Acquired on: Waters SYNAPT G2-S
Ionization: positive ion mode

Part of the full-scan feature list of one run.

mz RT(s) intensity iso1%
500.909 738 4.7e2 -
846.698 738 4.4e2 -
734.540 738 4.2e2 -
869.692 739 6.9e2 -
761.568 739 5.4e2 -
439.191 739 4.4e2 -
835.603 739 3.9e2 -
718.510 740 6.8e2 -
345.040 740 6.2e2 -
717.561 740 5.5e2 63
806.561 740 4.1e2 -
818.624 740 4.0e2 -
663.455 740 4.0e2 -
689.487 741 6.7e2 -
551.506 741 5.6e2 -
857.687 741 4.3e2 -
177.113 741 4.2e2 -
280.097 741 3.9e2 -
914.676 741 3.8e2 -
698.588 741 3.5e2 -
779.580 742 1.2e3 -
733.523 742 6.9e2 -
834.752 742 5.4e2 68
853.725 742 4.4e2 -
896.762 742 4.2e2 -
733.576 742 3.9e2 -
800.556 742 3.6e2 -
774.543 744 4.8e3 64
323.059 744 3.3e3 -
822.753 744 1.6e3 -
808.735 744 9.8e2 -
803.653 744 9.7e2 62
748.527 744 9.7e2 44
733.536 744 9.6e2 -
832.686 744 9.6e2 36
429.240 744 8.0e2 -
898.783 744 7.8e2 -
796.731 744 7.6e2 68
782.601 744 7.4e2 -
357.212 744 7.2e2 -
827.710 744 6.4e2 -
703.542 744 6.3e2 53
495.353 744 5.7e2 -
818.663 744 5.7e2 -
883.710 744 5.0e2 -
849.773 744 5.0e2 -
825.692 744 4.9e2 -
837.774 744 4.8e2 -
517.429 744 4.5e2 -
775.622 744 4.5e2 -
535.471 744 4.3e2 -
795.729 744 4.2e2 -
656.581 744 4.0e2 -
633.521 744 4.0e2 -
552.637 744 3.7e2 -
476.407 745 7.7e2 -
810.762 745 7.6e2 -
700.570 745 5.1e2 -
667.453 745 4.3e2 -
921.717 745 4.3e2 -
812.500 745 3.7e2 -
796.524 746 7.2e2 66
824.772 746 6.8e2 -
726.538 746 5.6e2 -
832.674 746 4.9e2 -
727.539 746 4.8e2 -
509.457 746 4.1e2 -
820.640 746 4.0e2 -
680.545 746 3.9e2 -
712.610 746 3.7e2 -
815.603 746 3.6e2 -
764.560 747 8.8e2 43
445.264 747 6.8e2 -
324.062 747 5.9e2 -
858.700 747 5.7e2 -
705.495 747 5.7e2 -
1052.818 747 4.1e2 61
871.739 747 3.9e2 -
844.692 748 7.3e2 84
439.194 748 5.0e2 -
791.568 748 4.7e2 -
814.580 748 4.7e2 -
743.525 748 4.6e2 -
273.168 748 3.7e2 -
694.555 749 4.4e2 -
842.708 749 4.2e2 -
539.356 749 3.8e2 -
739.571 749 3.6e2 -
854.545 750 6.4e2 60
734.548 750 5.9e2 -
802.638 750 5.6e2 -
510.326 750 4.5e2 -
767.579 750 4.0e2 -
746.548 750 3.9e2 -
681.576 750 3.9e2 -
367.023 751 6.0e2 -
813.595 751 5.6e2 73
801.642 751 5.5e2 -
732.519 751 4.8e2 -
827.700 751 3.9e2 -
